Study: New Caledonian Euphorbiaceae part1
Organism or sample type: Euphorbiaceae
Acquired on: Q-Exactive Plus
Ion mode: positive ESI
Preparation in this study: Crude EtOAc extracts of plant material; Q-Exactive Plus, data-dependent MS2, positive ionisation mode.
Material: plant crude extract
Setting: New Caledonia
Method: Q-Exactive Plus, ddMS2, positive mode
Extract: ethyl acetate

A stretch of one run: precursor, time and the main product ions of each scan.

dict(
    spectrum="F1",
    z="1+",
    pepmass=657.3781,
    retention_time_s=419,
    ions=[(89.0604,7),(133.0264,7),(161.0939,5),(271.1315,9),(418.1770,4),(435.1792,100),(436.1837,13),(437.1936,4),(447.3245,24),(457.3090,6),(475.3180,8),(493.3304,36),(494.3333,5),(657.3784,53)]
)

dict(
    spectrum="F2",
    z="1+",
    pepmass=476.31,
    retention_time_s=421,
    ions=[(64.0943,6),(81.0708,3),(95.0864,3),(117.0343,4),(145.0291,46),(146.0325,6),(177.0555,100),(178.0589,17)]
)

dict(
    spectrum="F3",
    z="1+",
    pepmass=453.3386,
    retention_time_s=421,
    ions=[(95.0863,98),(107.0863,86),(109.1018,92),(119.0863,83),(121.1019,88),(133.1017,61),(135.1172,50),(145.1015,60),(149.1330,69),(175.1487,100),(177.1642,59),(187.1490,59),(189.1645,52),(201.1647,96)]
)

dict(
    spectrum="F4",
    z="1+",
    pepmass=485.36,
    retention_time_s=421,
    ions=[(95.0862,16),(109.1017,8),(119.0863,13),(121.1015,11),(133.1013,9),(135.1172,9),(147.1177,8),(175.1487,16),(189.1642,37),(201.1644,10),(235.1700,13),(425.3425,100),(426.3458,18),(485.3657,13)]
)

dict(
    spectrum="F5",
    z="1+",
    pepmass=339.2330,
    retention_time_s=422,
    ions=[(81.0706,77),(95.0862,28),(105.0705,19),(119.0859,18),(131.0859,34),(145.1015,42),(147.1172,16),(161.1328,18),(175.1486,46),(197.1330,22),(237.1645,16),(279.2116,18),(293.2271,100),(339.2327,41)]
)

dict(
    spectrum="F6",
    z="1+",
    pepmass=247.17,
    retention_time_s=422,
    ions=[(93.0705,12),(95.0862,18),(105.0705,14),(107.0861,23),(119.0860,33),(121.1017,12),(131.0859,14),(133.1015,53),(145.1015,30),(147.1171,10),(159.1172,33),(173.1328,18),(177.0914,36),(201.1642,100)]
)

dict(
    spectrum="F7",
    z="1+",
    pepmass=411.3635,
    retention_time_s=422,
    ions=[(81.0705,42),(93.0705,24),(95.0861,100),(107.0861,68),(109.1017,47),(119.0860,28),(121.1016,58),(135.1171,36),(149.1329,46),(161.1328,27),(163.1484,85),(175.1485,31),(189.1641,36),(203.1800,25)]
)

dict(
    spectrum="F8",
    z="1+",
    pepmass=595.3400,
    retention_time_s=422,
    ions=[(245.0482,11),(261.0788,14),(262.0861,25),(280.0966,26),(281.1054,17),(294.0765,46),(447.2193,13),(449.2362,71),(450.2422,21),(451.2516,25),(463.2525,14),(465.2684,37),(467.2833,100),(468.2855,17)]
)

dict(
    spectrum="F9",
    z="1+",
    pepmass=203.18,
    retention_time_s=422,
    ions=[(69.0707,12),(81.0706,21),(93.0704,11),(95.0861,52),(105.0704,37),(107.0861,27),(109.1017,35),(119.0859,43),(121.1016,21),(133.1015,55),(147.1171,65),(161.1328,26),(175.1485,10),(203.1799,100)]
)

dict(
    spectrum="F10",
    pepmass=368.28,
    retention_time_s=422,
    ions=[(58.0660,32),(69.0706,16),(72.0451,25),(74.0608,17),(81.0705,27),(86.0607,100),(95.0861,28),(100.0399,62),(109.1017,19),(114.0554,90),(133.1015,13),(135.1171,13),(147.1171,20),(161.1328,14)]
)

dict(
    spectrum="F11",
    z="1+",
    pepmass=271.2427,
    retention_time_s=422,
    ions=[(69.0706,40),(81.0705,48),(95.0861,64),(105.0704,65),(107.0860,50),(109.1016,60),(119.0858,47),(121.1016,43),(133.1014,35),(149.1328,37),(161.1327,39),(175.1484,48),(215.1800,39),(271.2423,100)]
)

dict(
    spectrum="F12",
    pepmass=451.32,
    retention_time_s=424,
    ions=[(81.0704,25),(95.0860,16),(107.0495,100),(109.1014,11),(121.1015,10),(137.1324,9),(145.1014,11),(159.1168,9),(167.1068,18),(189.1638,10),(195.1019,10),(209.1173,49),(315.1596,12),(331.2270,13)]
)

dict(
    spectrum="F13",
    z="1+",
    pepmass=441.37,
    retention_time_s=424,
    ions=[(69.0705,26),(81.0704,79),(95.0860,100),(107.0859,33),(109.1015,79),(119.0858,26),(121.1014,33),(123.1170,37),(135.1170,28),(137.1326,43),(189.1640,31),(191.1801,27),(203.1796,53),(204.1830,56)]
)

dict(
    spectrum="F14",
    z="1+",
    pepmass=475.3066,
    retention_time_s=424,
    ions=[(64.0165,14),(81.0703,5),(95.0859,5),(109.1015,4),(117.0337,2),(121.1011,3),(145.0286,46),(147.1171,2),(177.0548,100),(178.0581,7),(416.3161,15)]
)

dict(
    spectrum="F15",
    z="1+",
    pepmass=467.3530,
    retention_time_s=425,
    ions=[(69.0705,51),(81.0704,51),(95.0859,80),(107.0859,50),(109.1016,54),(119.0857,48),(121.1013,54),(123.1170,48),(133.1013,67),(175.1482,76),(187.1483,54),(189.1640,100),(201.1638,84),(407.3322,82)]
)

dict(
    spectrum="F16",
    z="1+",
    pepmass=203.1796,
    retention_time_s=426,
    ions=[(69.0705,11),(81.0704,22),(93.0703,10),(95.0860,50),(105.0703,30),(107.0859,27),(109.1015,35),(119.0858,34),(121.1015,23),(133.1013,47),(147.1169,85),(161.1326,30),(175.1483,11),(203.1797,100)]
)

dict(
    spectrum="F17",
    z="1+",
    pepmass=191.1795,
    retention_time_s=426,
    ions=[(63.9072,7),(69.0706,28),(81.0705,12),(83.0861,13),(93.0704,22),(95.0860,71),(97.1017,10),(107.0859,39),(109.1016,37),(121.1015,73),(123.1172,7),(135.1170,62),(149.1328,16),(191.1797,100)]
)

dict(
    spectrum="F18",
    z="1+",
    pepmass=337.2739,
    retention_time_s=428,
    ions=[(55.0550,44),(57.0342,51),(57.0706,30),(67.0549,39),(69.0705,100),(81.0704,73),(83.0860,86),(95.0859,90),(97.1016,73),(107.0858,31),(109.1015,61),(111.1171,26),(121.1013,23),(123.1170,32)]
)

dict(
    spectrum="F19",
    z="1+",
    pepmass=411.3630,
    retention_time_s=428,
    ions=[(81.0705,58),(95.0861,100),(107.0860,61),(109.1017,59),(121.1016,65),(135.1171,42),(149.1328,64),(161.1328,33),(163.1485,83),(175.1483,34),(177.1641,39),(189.1641,55),(203.1796,41),(327.0786,51)]
)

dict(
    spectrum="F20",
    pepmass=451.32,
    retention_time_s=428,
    ions=[(81.0706,44),(95.0860,46),(107.0496,53),(107.0859,34),(119.0859,41),(121.1016,40),(133.1016,34),(159.1171,41),(173.1328,88),(175.1486,60),(187.1483,76),(201.1640,52),(217.1590,100),(387.3052,87)]
)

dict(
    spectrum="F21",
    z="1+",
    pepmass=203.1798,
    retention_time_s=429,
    ions=[(63.9877,11),(81.0704,22),(93.0703,12),(95.0859,59),(105.0702,43),(107.0859,41),(109.1015,39),(119.0858,28),(121.1014,26),(133.1013,40),(147.1168,62),(161.1325,21),(175.1485,13),(203.1795,100)]
)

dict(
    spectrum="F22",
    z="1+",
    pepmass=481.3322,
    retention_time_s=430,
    ions=[(95.0860,15),(119.0857,18),(133.1013,19),(159.1170,23),(173.1326,25),(175.1484,22),(185.1325,17),(187.1484,17),(189.1639,33),(191.1433,18),(213.1275,23),(403.3000,50),(421.3106,100),(422.3130,15)]
)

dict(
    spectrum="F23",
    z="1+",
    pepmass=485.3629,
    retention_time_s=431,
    ions=[(95.0861,60),(107.0860,43),(109.1018,55),(119.0859,49),(121.1015,49),(133.1015,100),(147.1172,39),(163.1485,50),(175.1484,63),(187.1485,66),(189.1643,80),(201.1639,74),(239.1799,78),(425.3406,68)]
)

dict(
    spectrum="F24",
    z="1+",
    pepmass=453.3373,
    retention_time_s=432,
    ions=[(81.0705,46),(95.0861,61),(107.0860,39),(109.1018,41),(119.0859,52),(121.1016,39),(133.1015,38),(135.1172,37),(147.1171,31),(175.1485,55),(177.1641,34),(189.1641,100),(201.1640,41),(203.1797,32)]
)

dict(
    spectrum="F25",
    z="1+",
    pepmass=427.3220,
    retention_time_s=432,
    ions=[(55.0551,11),(57.0707,21),(69.0706,100),(81.0706,17),(83.0862,27),(93.0704,10),(95.0862,19),(107.0860,17),(109.1016,14),(121.1013,12),(133.1015,9),(135.1173,12),(145.1014,9),(147.1171,10)]
)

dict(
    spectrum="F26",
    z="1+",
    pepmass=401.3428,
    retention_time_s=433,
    ions=[(69.0707,11),(81.0706,11),(83.0499,9),(95.0861,12),(97.0654,100),(107.0861,6),(109.0653,92),(109.1017,10),(121.1018,6),(123.0808,10),(135.1171,6),(145.1015,6),(149.1330,6),(383.3319,7)]
)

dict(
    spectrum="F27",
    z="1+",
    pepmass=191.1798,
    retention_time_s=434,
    ions=[(69.0706,36),(81.0705,20),(83.0862,22),(93.0705,32),(95.0861,88),(97.1017,15),(107.0860,61),(109.1016,55),(121.1015,94),(123.1171,10),(133.1014,10),(135.1171,95),(149.1328,22),(191.1798,100)]
)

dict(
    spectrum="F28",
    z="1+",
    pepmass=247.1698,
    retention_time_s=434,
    ions=[(81.0707,11),(93.0704,15),(95.0861,20),(105.0705,12),(107.0861,22),(119.0859,28),(121.1015,14),(131.0857,11),(133.1014,58),(145.1015,24),(159.1170,29),(173.1326,14),(177.0913,29),(201.1641,100)]
)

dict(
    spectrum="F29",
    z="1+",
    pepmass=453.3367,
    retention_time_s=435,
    ions=[(81.0704,46),(95.0859,66),(107.0860,46),(109.1017,42),(119.0860,61),(121.1014,54),(133.1013,97),(135.1171,46),(147.1169,42),(159.1171,44),(175.1483,52),(187.1482,38),(189.1639,100),(201.1638,67)]
)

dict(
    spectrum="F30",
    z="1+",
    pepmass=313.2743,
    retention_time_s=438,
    ions=[(55.0550,11),(57.0343,32),(57.0707,100),(67.0550,16),(69.0706,19),(71.0863,85),(81.0705,31),(83.0862,25),(85.1018,45),(95.0861,40),(97.1019,10),(109.1017,21),(123.1172,8),(313.2776,11)]
)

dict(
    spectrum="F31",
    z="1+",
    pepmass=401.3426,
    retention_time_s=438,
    ions=[(69.0706,18),(81.0705,11),(83.0499,9),(95.0861,15),(97.0654,100),(107.0859,6),(109.0653,99),(109.1016,12),(121.1015,8),(123.0808,9),(123.1173,7),(135.1172,6),(177.1276,6),(299.2376,5)]
)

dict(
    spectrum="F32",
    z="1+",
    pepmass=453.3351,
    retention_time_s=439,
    ions=[(64.0307,48),(81.0706,82),(95.0862,78),(107.0861,100),(109.1018,49),(119.0861,79),(121.1018,57),(133.1016,58),(135.1174,42),(147.1174,47),(163.1487,43),(175.1486,85),(189.1643,94),(295.2433,61)]
)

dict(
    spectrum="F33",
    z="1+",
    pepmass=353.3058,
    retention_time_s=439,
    ions=[(55.0549,35),(57.0706,74),(67.0548,57),(69.0705,76),(71.0861,55),(81.0704,94),(83.0860,63),(93.0703,32),(95.0859,100),(97.1016,47),(107.0859,40),(109.1014,50),(121.1014,49),(135.1168,42)]
)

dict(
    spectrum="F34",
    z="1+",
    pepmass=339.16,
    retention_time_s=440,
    ions=[(159.0117,23),(169.0324,21),(171.0117,19),(172.9906,26),(173.0270,16),(176.9857,56),(185.0273,21),(187.0064,39),(189.0061,23),(191.0013,100),(201.0222,22),(203.0014,16),(205.0172,26),(227.0379,22)]
)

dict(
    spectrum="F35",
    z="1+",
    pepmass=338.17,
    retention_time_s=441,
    ions=[(131.0005,16),(157.0161,22),(167.0370,18),(169.0161,22),(170.9955,29),(171.0316,19),(174.9904,60),(176.9858,18),(185.0113,43),(189.0060,100),(191.0011,27),(199.0267,18),(203.0215,24),(225.0420,19)]
)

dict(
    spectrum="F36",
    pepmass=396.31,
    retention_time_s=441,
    ions=[(55.0550,10),(57.0706,20),(67.0549,11),(69.0706,100),(81.0705,21),(83.0861,29),(95.0860,16),(98.0605,18),(98.0968,18),(99.0445,24),(109.1015,14),(140.0707,26),(348.2899,24),(378.3003,73)]
)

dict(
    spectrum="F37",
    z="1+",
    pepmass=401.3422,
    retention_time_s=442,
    ions=[(69.0706,17),(81.0705,13),(83.0498,8),(95.0860,13),(97.0653,100),(107.0860,6),(109.0652,98),(109.1015,10),(121.1013,6),(123.0807,10),(123.1172,7),(135.1168,6),(147.1171,6),(299.2373,6)]
)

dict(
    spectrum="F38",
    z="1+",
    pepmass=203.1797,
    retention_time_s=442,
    ions=[(69.0705,11),(81.0705,11),(93.0704,7),(95.0860,29),(105.0703,27),(107.0860,23),(109.1016,29),(119.0858,35),(121.1015,12),(133.1014,100),(147.1170,52),(161.1327,28),(175.1484,11),(203.1797,76)]
)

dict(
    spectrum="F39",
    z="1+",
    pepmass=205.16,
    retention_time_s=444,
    ions=[(95.0862,12),(107.0862,31),(113.9643,10),(119.0861,15),(121.1017,25),(133.1016,12),(134.1050,10),(145.1017,15),(147.1172,15),(149.0965,12),(163.1122,100),(163.1488,11),(187.1487,18),(205.1593,25)]
)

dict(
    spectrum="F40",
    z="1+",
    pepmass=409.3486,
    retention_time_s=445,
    ions=[(95.0864,91),(107.0863,63),(109.1020,57),(121.1019,53),(133.1019,34),(147.1174,39),(149.1332,65),(163.1489,52),(175.1490,54),(177.1646,62),(187.1490,35),(189.1648,41),(203.1802,100),(205.1597,54)]
)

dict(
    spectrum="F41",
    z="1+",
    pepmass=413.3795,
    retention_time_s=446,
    ions=[(57.0708,49),(69.0707,88),(81.0706,98),(83.0863,67),(95.0862,100),(97.1019,50),(105.0704,49),(107.0862,48),(109.1018,67),(133.1015,55),(135.1173,50),(147.1172,52),(159.1173,91),(161.1329,64)]
)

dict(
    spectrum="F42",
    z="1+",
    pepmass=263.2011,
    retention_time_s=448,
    ions=[(63.9960,4),(81.0705,7),(95.0861,22),(107.0861,12),(109.1017,11),(119.0859,24),(121.1017,5),(133.1015,100),(134.1048,14),(147.1172,14),(161.1329,5),(175.1486,4),(203.1798,66),(204.1833,7)]
)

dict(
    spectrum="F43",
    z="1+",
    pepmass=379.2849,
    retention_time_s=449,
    ions=[(55.0550,16),(67.0549,76),(69.0706,27),(79.0548,15),(81.0705,100),(83.0861,20),(93.0704,26),(95.0861,90),(97.1017,11),(107.0860,17),(109.1016,44),(121.1015,18),(123.1171,20),(133.1014,14)]
)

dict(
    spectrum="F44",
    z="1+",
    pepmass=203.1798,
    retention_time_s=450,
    ions=[(64.0875,10),(69.0708,9),(81.0707,10),(95.0863,42),(105.0706,25),(107.0863,32),(109.1019,25),(119.0862,44),(121.1019,14),(133.1018,100),(134.1051,7),(147.1174,51),(161.1333,26),(203.1803,69)]
)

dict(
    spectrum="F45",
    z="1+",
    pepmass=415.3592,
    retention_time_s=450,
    ions=[(57.0709,8),(69.0708,21),(81.0707,11),(83.0864,15),(95.0864,13),(97.0656,100),(97.1020,12),(109.0655,87),(109.1020,10),(123.0812,9),(147.1174,8),(253.1960,9),(271.2067,12),(397.3484,9)]
)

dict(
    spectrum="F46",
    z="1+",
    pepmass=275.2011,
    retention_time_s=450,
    ions=[(95.0859,5),(107.0859,6),(109.1016,4),(119.0859,7),(121.1014,6),(133.1014,4),(147.1169,3),(159.1170,12),(173.1328,9),(187.1483,18),(215.1797,7),(229.1953,100),(230.1987,9),(275.2008,7)]
)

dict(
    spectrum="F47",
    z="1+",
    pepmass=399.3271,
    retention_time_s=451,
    ions=[(81.0706,36),(95.0863,23),(97.0655,96),(107.0861,13),(109.0654,100),(109.1019,20),(119.0862,12),(121.1017,13),(123.0809,11),(133.1017,15),(135.1174,14),(145.1017,15),(147.1173,13),(159.1174,19)]
)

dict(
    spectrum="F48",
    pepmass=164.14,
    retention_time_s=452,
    ions=[(72.9381,27),(90.9485,11),(93.0707,2),(99.9489,2),(107.0863,5),(113.9645,100),(115.9439,2),(131.9749,24),(133.9540,2),(140.9847,2),(147.0447,7),(154.9910,2)]
)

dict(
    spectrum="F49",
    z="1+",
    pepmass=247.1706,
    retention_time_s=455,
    ions=[(93.0707,12),(95.0864,18),(105.0707,12),(107.0863,23),(119.0863,35),(121.1019,10),(131.0862,14),(133.1019,53),(145.1019,27),(147.1175,10),(159.1175,37),(173.1333,18),(177.0918,44),(201.1647,100)]
)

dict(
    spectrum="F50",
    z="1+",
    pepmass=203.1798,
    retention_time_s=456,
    ions=[(57.0707,14),(69.0706,10),(81.0705,9),(95.0861,33),(105.0703,28),(107.0860,16),(109.1016,26),(119.0859,62),(121.1015,16),(133.1014,80),(147.1170,96),(161.1328,48),(175.1484,9),(203.1799,100)]
)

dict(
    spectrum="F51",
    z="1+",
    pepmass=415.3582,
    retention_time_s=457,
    ions=[(55.0551,8),(57.0708,6),(63.9355,7),(69.0707,25),(81.0707,10),(83.0863,14),(95.0862,12),(97.0655,100),(97.1019,13),(109.0654,89),(109.1018,10),(123.0811,8),(133.1017,6),(135.1172,8)]
)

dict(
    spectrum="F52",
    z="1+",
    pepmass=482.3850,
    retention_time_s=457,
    ions=[(64.0838,18),(68.0503,42),(71.0864,33),(81.0707,21),(94.0660,25),(99.0811,20),(112.0764,23),(124.0763,19),(210.1493,24),(348.2909,87),(366.3016,53),(390.3027,29),(464.3749,100),(465.3783,24)]
)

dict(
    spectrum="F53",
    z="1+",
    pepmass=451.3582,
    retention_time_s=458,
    ions=[(81.0709,63),(95.0865,100),(107.0865,66),(109.1022,53),(121.1021,70),(133.1019,63),(135.1176,68),(149.1333,86),(163.1490,77),(175.1489,50),(189.1647,66),(201.1651,55),(255.2123,50),(391.2321,74)]
)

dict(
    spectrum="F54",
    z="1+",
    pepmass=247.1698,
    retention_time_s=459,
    ions=[(93.0708,18),(95.0864,25),(105.0707,16),(107.0863,28),(119.0863,31),(121.1020,17),(131.0863,17),(133.1018,55),(145.1018,28),(159.1176,41),(173.1332,23),(177.0918,41),(201.1646,100),(229.1958,29)]
)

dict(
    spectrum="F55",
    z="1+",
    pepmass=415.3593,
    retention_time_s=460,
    ions=[(55.0552,10),(69.0708,30),(81.0708,8),(83.0500,9),(83.0864,16),(95.0864,15),(97.0656,100),(97.1019,18),(109.0655,90),(109.1021,10),(123.0812,10),(123.1177,6),(135.1173,7),(397.3502,6)]
)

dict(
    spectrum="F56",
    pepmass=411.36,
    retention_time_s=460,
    ions=[(69.0708,100),(81.0708,58),(83.0864,37),(95.0863,66),(107.0863,37),(109.1019,54),(121.1019,34),(133.1020,36),(135.1175,30),(147.1175,40),(159.1174,44),(161.1332,44),(199.1491,33),(393.3545,41)]
)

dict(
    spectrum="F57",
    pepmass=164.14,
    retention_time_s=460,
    ions=[(72.9380,27),(81.0708,4),(90.9485,10),(93.0707,4),(95.0865,3),(99.9487,2),(107.0863,9),(113.9644,100),(115.9437,2),(119.0501,2),(121.1020,3),(131.9749,24),(135.1047,2),(147.0446,11)]
)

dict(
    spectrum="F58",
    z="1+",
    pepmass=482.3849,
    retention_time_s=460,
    ions=[(68.0502,48),(71.0862,26),(81.0705,20),(96.0813,21),(99.0810,22),(112.0761,21),(114.0553,20),(124.0760,54),(210.1494,23),(348.2900,62),(366.3008,56),(390.3010,33),(464.3743,100),(465.3786,19)]
)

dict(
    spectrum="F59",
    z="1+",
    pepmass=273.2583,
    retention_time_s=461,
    ions=[(69.0706,27),(81.0705,75),(93.0705,27),(95.0861,100),(107.0860,53),(109.1016,75),(121.1015,44),(123.1172,40),(135.1171,30),(147.1170,22),(149.1326,69),(163.1483,56),(177.1639,21),(273.2580,36)]
)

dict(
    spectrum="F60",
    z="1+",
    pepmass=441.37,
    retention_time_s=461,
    ions=[(69.0705,25),(81.0704,70),(95.0860,100),(96.0893,28),(107.0859,22),(109.1015,48),(121.1013,25),(123.1170,38),(124.1204,19),(135.1169,19),(137.1325,57),(138.1359,32),(203.1797,26),(204.1829,27)]
)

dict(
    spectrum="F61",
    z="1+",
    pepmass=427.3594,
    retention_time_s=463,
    ions=[(57.0706,30),(69.0705,61),(81.0705,57),(83.0860,41),(95.0860,89),(97.0653,100),(107.0860,38),(109.0652,84),(109.1015,66),(121.1014,44),(123.1171,34),(133.1013,31),(135.1169,39),(137.1326,34)]
)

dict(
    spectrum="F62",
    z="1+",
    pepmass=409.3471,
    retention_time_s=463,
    ions=[(69.0707,79),(81.0706,56),(95.0862,100),(107.0861,63),(109.1018,80),(121.1016,65),(123.1173,40),(135.1172,48),(147.1170,38),(149.1329,42),(163.1485,44),(175.1487,43),(189.1642,43),(267.1744,40)]
)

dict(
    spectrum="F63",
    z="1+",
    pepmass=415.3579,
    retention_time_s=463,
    ions=[(55.0551,10),(69.0706,30),(81.0706,15),(83.0498,8),(83.0862,18),(95.0862,17),(97.0654,100),(97.1018,18),(107.0861,9),(109.0653,92),(109.1017,14),(121.1017,10),(123.0810,9),(149.1329,8)]
)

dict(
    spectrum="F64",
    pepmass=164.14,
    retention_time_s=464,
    ions=[(72.9379,18),(90.9483,7),(99.9486,2),(107.0860,3),(113.9642,66),(115.9435,2),(131.9746,14),(133.9539,1),(135.1045,1),(140.9847,2),(147.0444,1),(164.1437,100)]
)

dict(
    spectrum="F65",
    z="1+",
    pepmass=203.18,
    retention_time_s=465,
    ions=[(55.0550,8),(69.0707,9),(81.0706,11),(95.0862,38),(105.0704,26),(107.0861,23),(109.1017,26),(119.0860,39),(121.1017,14),(133.1016,58),(147.1172,61),(161.1328,28),(175.1486,9),(203.1800,100)]
)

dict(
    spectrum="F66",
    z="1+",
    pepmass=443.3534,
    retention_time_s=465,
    ions=[(69.0707,13),(81.0706,21),(83.0499,13),(83.0861,11),(95.0861,24),(97.0655,100),(107.0861,14),(109.0654,91),(109.1017,20),(121.1018,13),(123.0810,12),(133.1015,11),(135.1172,12),(383.2948,19)]
)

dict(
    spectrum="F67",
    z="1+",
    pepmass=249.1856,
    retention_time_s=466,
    ions=[(55.0551,7),(95.0862,17),(107.0861,15),(109.1017,14),(119.0859,20),(121.1017,13),(133.1016,29),(135.1173,8),(147.1172,23),(153.0910,8),(161.1330,10),(189.1642,13),(203.1800,100),(204.1833,9)]
)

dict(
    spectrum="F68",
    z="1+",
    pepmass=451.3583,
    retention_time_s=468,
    ions=[(95.0862,49),(107.0860,27),(109.1017,29),(119.0860,39),(121.1017,32),(133.1016,34),(135.1172,28),(147.1171,30),(175.1486,36),(189.1642,100),(201.1642,52),(203.1800,45),(215.1797,40),(391.3364,47)]
)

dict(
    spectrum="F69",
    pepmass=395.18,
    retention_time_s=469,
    ions=[(57.0710,4),(69.0710,5),(81.0709,7),(83.0866,3),(95.0866,6),(98.0975,100),(107.0867,3),(109.1023,5),(121.1021,3),(147.1176,3),(159.1176,3),(182.1552,16),(311.1193,51),(312.1209,3)]
)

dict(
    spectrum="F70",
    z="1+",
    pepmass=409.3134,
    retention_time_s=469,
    ions=[(55.0554,5),(57.0710,16),(69.0710,100),(81.0710,10),(83.0866,24),(95.0865,11),(107.0866,5),(109.1022,11),(121.1022,5),(123.1179,5),(125.1336,4),(155.0863,4),(171.1179,7),(183.1180,7)]
)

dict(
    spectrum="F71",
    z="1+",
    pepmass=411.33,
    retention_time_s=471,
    ions=[(57.0712,14),(69.0712,65),(81.0712,22),(83.0869,22),(95.0869,24),(97.0661,15),(107.0869,13),(109.0662,17),(109.1025,16),(121.1026,11),(123.1182,10),(173.0979,92),(175.1135,32),(191.1086,100)]
)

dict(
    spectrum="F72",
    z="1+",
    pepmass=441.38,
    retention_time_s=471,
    ions=[(81.0712,52),(95.0869,99),(107.0870,53),(109.1026,90),(119.0870,54),(121.1026,63),(133.1025,60),(135.1183,73),(147.1183,63),(149.1340,66),(189.1656,58),(191.1815,60),(203.1815,100),(204.1849,91)]
)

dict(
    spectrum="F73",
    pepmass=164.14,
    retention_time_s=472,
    ions=[(72.9379,23),(90.9483,7),(99.9487,2),(107.0862,2),(113.9642,81),(115.9433,2),(131.9746,18),(164.1437,100)]
)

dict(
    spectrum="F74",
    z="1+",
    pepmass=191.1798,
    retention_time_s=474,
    ions=[(55.0552,4),(69.0708,22),(81.0708,8),(83.0864,12),(93.0708,15),(95.0864,60),(97.1020,9),(107.0864,28),(109.1020,22),(121.1020,58),(123.1175,6),(135.1175,49),(149.1332,11),(191.1804,100)]
)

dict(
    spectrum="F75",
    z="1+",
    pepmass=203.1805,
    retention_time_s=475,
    ions=[(69.0709,11),(81.0708,12),(93.0707,7),(95.0864,32),(105.0707,26),(107.0864,21),(109.1020,27),(119.0863,41),(121.1021,12),(133.1019,56),(147.1176,58),(161.1333,31),(175.1492,10),(203.1805,100)]
)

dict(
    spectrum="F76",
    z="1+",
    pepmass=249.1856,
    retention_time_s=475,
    ions=[(55.0551,7),(64.0493,8),(95.0863,16),(97.1019,6),(107.0863,9),(109.1019,11),(119.0862,16),(121.1018,10),(133.1018,22),(147.1175,20),(161.1331,9),(202.1679,6),(203.1803,100),(204.1834,9)]
)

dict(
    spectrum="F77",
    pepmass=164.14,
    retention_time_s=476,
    ions=[(72.9378,20),(90.9482,7),(99.9485,2),(107.0859,3),(113.9641,70),(115.9433,2),(122.0716,1),(131.9745,16),(135.1043,1),(154.9904,2),(164.1436,100)]
)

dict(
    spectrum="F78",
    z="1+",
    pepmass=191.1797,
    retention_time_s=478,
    ions=[(55.0549,6),(69.0705,22),(81.0704,8),(83.0861,12),(93.0703,17),(95.0859,60),(97.1015,8),(107.0859,32),(109.1014,27),(121.1013,66),(123.1169,5),(135.1169,56),(149.1324,14),(191.1794,100)]
)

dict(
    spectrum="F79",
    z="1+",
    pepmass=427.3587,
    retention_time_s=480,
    ions=[(57.0344,33),(69.0708,29),(71.0500,16),(81.0707,25),(83.0863,27),(95.0863,32),(97.0655,100),(97.1019,14),(107.0863,15),(109.0655,84),(109.1018,25),(121.1018,16),(135.1171,12),(175.1487,12)]
)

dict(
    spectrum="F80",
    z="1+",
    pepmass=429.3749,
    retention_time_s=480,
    ions=[(55.0551,11),(57.0707,13),(69.0706,42),(81.0705,12),(83.0862,29),(95.0861,16),(97.0653,100),(97.1017,14),(107.0860,8),(109.0653,90),(109.1017,12),(121.1016,9),(123.0805,10),(165.0912,8)]
)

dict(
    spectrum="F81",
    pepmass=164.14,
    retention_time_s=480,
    ions=[(54.0347,1),(72.9378,14),(90.9483,5),(99.9486,1),(107.0860,1),(113.9641,50),(115.9435,1),(122.0716,2),(131.9745,11),(133.9536,1),(135.1045,1),(164.1436,100)]
)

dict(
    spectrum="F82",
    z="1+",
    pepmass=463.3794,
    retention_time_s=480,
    ions=[(57.0707,50),(69.0706,49),(71.0862,44),(81.0705,34),(83.0861,35),(85.1017,27),(95.0860,29),(97.1017,31),(109.1017,23),(137.0600,34),(139.0757,38),(177.0913,100),(179.0706,43),(445.3683,41)]
)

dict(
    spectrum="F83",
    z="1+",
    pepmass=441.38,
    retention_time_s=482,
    ions=[(69.0712,43),(81.0712,62),(95.0869,100),(107.0870,67),(109.1026,77),(119.0870,43),(121.1026,60),(123.1183,42),(133.1026,55),(135.1183,63),(147.1183,51),(161.1340,44),(203.1816,79),(204.1851,53)]
)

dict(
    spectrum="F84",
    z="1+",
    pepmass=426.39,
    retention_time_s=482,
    ions=[(69.0713,58),(81.0713,99),(83.0870,33),(95.0870,100),(107.0870,60),(109.1026,88),(119.0870,29),(121.1027,61),(123.1183,40),(133.1027,33),(135.1183,54),(147.1185,32),(149.1342,41),(161.1341,30)]
)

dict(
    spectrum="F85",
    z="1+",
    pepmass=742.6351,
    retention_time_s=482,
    ions=[(55.0549,14),(57.0706,9),(60.0451,75),(67.0548,10),(69.0705,21),(74.0606,100),(81.0703,20),(83.0860,57),(95.0859,18),(97.1015,12),(109.1014,10),(280.2633,19),(298.2738,19),(706.6131,20)]
)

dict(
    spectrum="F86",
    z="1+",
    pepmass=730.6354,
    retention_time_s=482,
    ions=[(60.0456,75),(67.0554,11),(69.0710,10),(74.0613,100),(81.0711,20),(95.0868,23),(107.0867,11),(109.1023,13),(157.1027,11),(280.2660,23),(298.2769,16),(694.6190,23),(712.6324,11),(730.6420,13)]
)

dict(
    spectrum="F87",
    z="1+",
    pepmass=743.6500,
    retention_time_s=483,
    ions=[(55.0554,13),(57.0711,11),(60.0456,74),(67.0555,9),(69.0711,22),(74.0612,100),(81.0711,19),(83.0867,53),(95.0867,18),(97.1024,10),(280.2658,18),(298.2768,12),(706.6190,10),(707.6229,10)]
)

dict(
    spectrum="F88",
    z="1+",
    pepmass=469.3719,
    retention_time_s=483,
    ions=[(81.0712,18),(95.0867,31),(107.0868,22),(109.1024,20),(121.1024,24),(133.1025,19),(149.1340,21),(175.1496,20),(177.1653,37),(189.1655,50),(201.1657,19),(203.1813,100),(205.1606,49),(409.3504,19)]
)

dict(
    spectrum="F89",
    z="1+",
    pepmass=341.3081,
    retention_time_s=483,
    ions=[(55.0555,9),(57.0347,30),(57.0711,100),(67.0555,13),(69.0711,19),(71.0868,78),(81.0711,26),(83.0868,17),(85.1024,53),(95.0868,32),(97.1025,16),(109.1025,19),(123.1182,8),(341.3081,12)]
)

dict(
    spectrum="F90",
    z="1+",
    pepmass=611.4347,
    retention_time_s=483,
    ions=[(67.0556,4),(81.0709,7),(93.0710,4),(95.0868,6),(105.0709,2),(107.0871,2),(109.1023,4),(283.2677,4),(317.2115,100),(318.2157,8),(611.4335,59)]
)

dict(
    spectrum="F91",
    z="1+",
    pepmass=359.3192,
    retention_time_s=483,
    ions=[(55.0554,11),(57.0346,10),(57.0711,100),(67.0554,19),(69.0711,22),(71.0868,73),(81.0711,41),(83.0867,24),(85.1025,51),(95.0869,54),(97.1024,15),(109.1025,29),(111.1179,7),(123.1180,11)]
)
